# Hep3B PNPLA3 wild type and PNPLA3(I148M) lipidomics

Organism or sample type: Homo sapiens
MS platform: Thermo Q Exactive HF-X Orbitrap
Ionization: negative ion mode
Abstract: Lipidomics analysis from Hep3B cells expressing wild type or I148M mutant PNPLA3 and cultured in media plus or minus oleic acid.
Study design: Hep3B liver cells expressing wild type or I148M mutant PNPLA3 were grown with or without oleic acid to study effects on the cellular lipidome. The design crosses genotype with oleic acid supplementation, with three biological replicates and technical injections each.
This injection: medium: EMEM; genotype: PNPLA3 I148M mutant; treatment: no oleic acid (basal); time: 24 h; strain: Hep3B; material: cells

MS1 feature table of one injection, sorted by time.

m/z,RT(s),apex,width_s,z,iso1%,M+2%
249.0226,54,5.0e4,8,-,-,-
242.0051,54,4.2e4,5,-,-,-
259.0975,55,8.6e4,7,-,-,-
588.8975,56,9.6e4,9,-,-,-
220.8771,56,6.0e4,15,-,-,-
656.8855,56,5.9e4,7,-,-,-
289.0678,56,5.9e4,10,-,-,-
239.0923,56,4.8e4,7,-,-,-
251.0959,56,4.7e4,6,-,-,-
238.0719,56,4.4e4,6,-,-,-
333.1132,57,2.1e5,9,1,22,-
351.1238,57,1.4e5,6,1,23,-
222.8779,57,1.0e5,11,-,-,-
335.1289,57,9.6e4,7,1,20,-
439.1550,57,8.2e4,8,1,30,-
211.0760,57,7.3e4,6,-,-,-
257.0819,57,6.3e4,7,1,29,-
441.1711,57,5.1e4,8,-,-,-
216.8792,57,5.1e4,11,-,-,-
457.1659,57,4.8e4,6,-,-,-
365.1394,57,4.8e4,8,-,-,-
219.8783,57,4.8e4,16,-,-,-
219.0485,57,4.7e4,6,-,-,-
305.0819,57,4.2e4,5,-,-,-
221.8785,57,3.9e4,11,-,-,-
517.2020,58,2.5e5,9,1,41,8
447.1343,58,2.2e5,7,1,23,12
419.1112,58,1.7e5,10,-,-,-
623.2441,58,1.6e5,8,1,51,10
543.0729,58,1.4e5,5,1,30,-
525.1530,58,1.2e5,10,1,33,-
211.0972,58,1.2e5,8,1,11,-
729.2863,58,6.2e4,9,1,59,-
435.1727,58,5.3e4,8,-,-,-
631.1946,58,4.2e4,11,1,51,-
545.1973,58,4.1e4,5,-,-,-
218.8775,58,3.9e4,9,-,-,-
242.1759,58,2.2e5,8,1,13,-
229.0867,58,6.4e4,9,1,19,-
329.2333,59,5.0e4,11,-,-,-
473.1818,59,4.7e4,7,1,23,-
285.0769,60,2.6e5,7,1,18,-
922.4813,60,9.7e4,9,1,47,-
445.1867,60,7.1e4,9,1,30,-
213.0553,60,6.3e4,13,-,-,-
266.9888,60,4.0e4,9,-,-,-
295.1550,61,1.2e5,8,1,18,-
221.0816,61,4.5e4,9,-,-,-
319.0975,61,3.9e4,12,-,-,-
491.1924,62,2.1e5,9,1,28,6
420.1146,62,4.0e4,10,-,-,-
433.1404,64,3.4e5,7,1,29,5
505.0487,64,6.4e4,7,1,32,18
253.1444,64,4.1e4,12,-,-,-
679.1352,64,3.9e4,13,-,-,-
559.1798,65,3.9e4,7,1,37,-
423.1637,66,1.0e5,8,1,23,-
401.1792,67,4.5e4,7,-,-,-
365.1069,68,7.3e4,7,1,21,-
210.8837,68,6.3e4,10,-,-,-
579.0673,68,4.4e4,10,1,39,29
293.1760,69,3.7e5,9,1,19,-
271.0160,69,7.9e4,13,-,-,-
239.0670,69,7.2e4,6,-,-,-
475.1972,69,4.7e4,9,-,-,-
297.1530,70,2.2e5,7,1,18,8
236.1052,71,8.1e4,9,1,20,-
221.1545,71,5.6e4,10,-,-,-
239.1287,71,2.9e5,8,1,14,-
356.0753,71,1.0e5,8,1,21,-
387.2866,73,1.5e5,7,1,23,-
308.0752,75,5.3e4,8,1,21,-
433.1405,80,2.4e5,6,1,30,6
293.1396,80,1.1e5,10,1,21,-
267.1438,80,5.2e4,6,-,-,-
353.2005,81,2.1e5,7,1,17,-
397.2265,85,1.1e5,9,1,23,-
280.1555,85,7.9e4,11,-,-,-
502.1487,86,8.6e4,11,1,30,-
441.2528,86,5.0e4,9,-,-,-
388.1556,87,1.9e5,11,1,26,-
315.2540,89,6.1e4,19,1,23,-
325.1843,90,2.9e5,14,1,19,2
586.3153,93,4.8e4,9,1,31,-
498.2628,94,9.8e4,7,1,29,-
481.2573,94,5.5e4,8,1,30,-
619.2890,94,5.5e4,6,1,37,-
415.3178,97,4.5e4,9,1,18,-
353.2004,98,3.1e5,7,1,17,4
221.1544,99,5.0e4,10,1,17,-
804.5768,99,4.6e4,5,-,-,-
346.1449,100,6.2e4,11,1,28,-
232.9309,100,4.3e4,6,-,-,-
397.2265,103,1.8e5,7,1,21,-
433.1808,104,7.9e4,14,1,34,-
452.2786,104,5.6e4,9,1,27,-
339.1998,105,1.4e5,23,-,-,-
441.2528,105,9.1e4,7,1,21,-
424.2471,106,1.4e5,7,1,26,-
391.2855,106,1.2e5,10,1,31,-
612.3307,106,7.3e4,12,1,34,9
485.2791,107,5.8e4,6,-,-,-
524.2783,110,3.4e5,7,1,31,5
405.1858,110,4.4e4,12,1,35,-
511.1831,110,3.9e4,7,1,33,-
588.3308,112,1.8e5,10,1,27,6
250.1447,112,5.6e4,10,-,-,-
478.2940,113,9.0e4,10,1,28,-
471.2670,117,1.2e5,7,1,39,-
552.2735,117,5.2e4,7,1,34,-
476.2783,118,1.1e5,7,1,23,-
526.2938,121,4.0e4,8,1,31,-
564.3307,124,1.1e5,22,-,-,-
528.2734,124,4.9e4,7,1,36,-
483.2729,125,2.3e5,7,1,28,5
526.3150,126,2.0e5,9,1,27,5
614.3464,127,4.9e4,11,1,35,-
378.1536,127,5.5e4,17,-,-,-
337.2056,128,1.7e5,6,1,16,-
438.2627,128,5.5e4,6,1,27,-
264.1606,129,2.0e5,17,-,-,-
597.3049,130,5.0e4,8,1,32,-
502.2943,134,4.8e4,8,1,33,-
552.3310,135,1.1e5,11,1,28,-
451.1259,135,1.0e5,8,1,31,9
383.1385,135,5.5e4,7,1,21,-
378.9184,135,5.0e4,103,-,-,-
464.2782,138,9.3e4,7,1,21,-
590.3467,140,6.4e4,15,1,36,-
381.2317,142,9.7e4,7,1,20,-
210.9687,147,7.4e4,62,-,-,-
699.3813,147,6.0e4,6,-,-,-
381.1955,148,8.8e4,6,-,-,-
425.2578,150,7.2e4,6,-,-,-
228.9055,150,4.5e4,36,-,-,-
348.9539,152,4.9e4,10,-,-,-
269.2123,152,3.9e4,19,-,-,-
373.2594,153,4.8e4,5,-,-,-
212.9645,153,4.4e4,29,-,-,-
249.9635,154,1.4e5,27,1,22,-
676.3058,154,9.5e4,12,-,-,-
203.0597,154,5.7e4,11,-,-,-
744.2934,154,5.3e4,9,-,-,-
530.3039,154,4.9e4,5,-,-,-
608.3181,154,3.6e5,10,1,29,-
299.9190,154,1.5e5,19,-,-,-
214.3846,154,1.5e5,11,-,-,-
536.6894,154,9.1e4,4,-,-,-
540.5701,154,8.1e4,5,-,-,-
387.1029,154,4.9e4,7,-,-,-
302.8282,154,4.2e4,10,-,-,-
271.0160,155,1.8e5,28,-,-,-
1035.6622,155,1.7e5,5,1,58,-
302.8316,155,5.7e4,22,-,-,-
407.1688,155,5.4e4,8,-,-,-
540.0957,156,7.3e4,10,-,-,-
212.9788,157,3.8e5,25,-,-,-
520.2657,157,2.4e5,5,-,-,-
255.2331,157,1.3e5,11,-,-,-
515.2624,157,1.2e5,8,-,-,-
947.6111,157,1.1e5,5,1,45,-
239.0919,157,6.3e4,8,-,-,-
321.2104,158,1.3e5,6,-,-,-
1068.7240,158,5.8e4,5,-,-,-
980.6702,158,5.3e4,5,-,-,-
214.3809,159,1.3e5,21,-,-,-
447.2754,159,6.8e4,5,-,-,-
401.0827,159,6.2e4,13,-,-,-
359.0710,159,5.0e4,16,-,-,-
441.2467,160,1.1e5,14,-,-,-
269.2122,160,5.1e4,5,-,-,-
314.1123,161,8.8e4,164,-,-,-
212.8812,161,6.1e4,15,-,-,-
344.9788,161,5.8e4,12,-,-,-
513.3473,161,4.5e4,9,-,-,-
232.9863,162,1.9e5,28,-,-,-
512.3628,162,9.7e4,10,-,-,-
634.3339,162,9.3e4,12,-,-,-
275.0762,162,8.4e4,37,-,-,-
709.3653,162,7.3e4,9,-,-,-
373.2594,162,5.4e4,9,-,-,-
777.3528,162,4.9e4,6,-,-,-
573.6492,162,4.7e4,6,-,-,-
340.2034,162,4.0e4,15,-,-,-
348.9540,163,6.7e4,14,-,-,-
573.1403,163,6.0e4,8,-,-,-
264.9343,163,5.4e4,24,-,-,-
641.3777,164,2.8e5,11,1,45,-
430.0691,164,4.3e4,6,-,-,-
313.2384,164,5.9e4,13,-,-,-
214.3840,165,1.1e5,6,-,-,-
281.2488,165,7.3e4,10,-,-,-
492.2662,165,7.0e4,13,-,-,-
288.2928,165,7.0e4,7,-,-,-
302.8285,165,5.1e4,10,-,-,-
1006.6871,165,5.1e4,9,-,-,-
1013.7291,165,4.8e4,5,-,-,-
326.1874,165,4.6e4,9,-,-,-
703.3487,165,4.2e4,5,-,-,-
280.9826,165,4.1e4,13,-,-,-
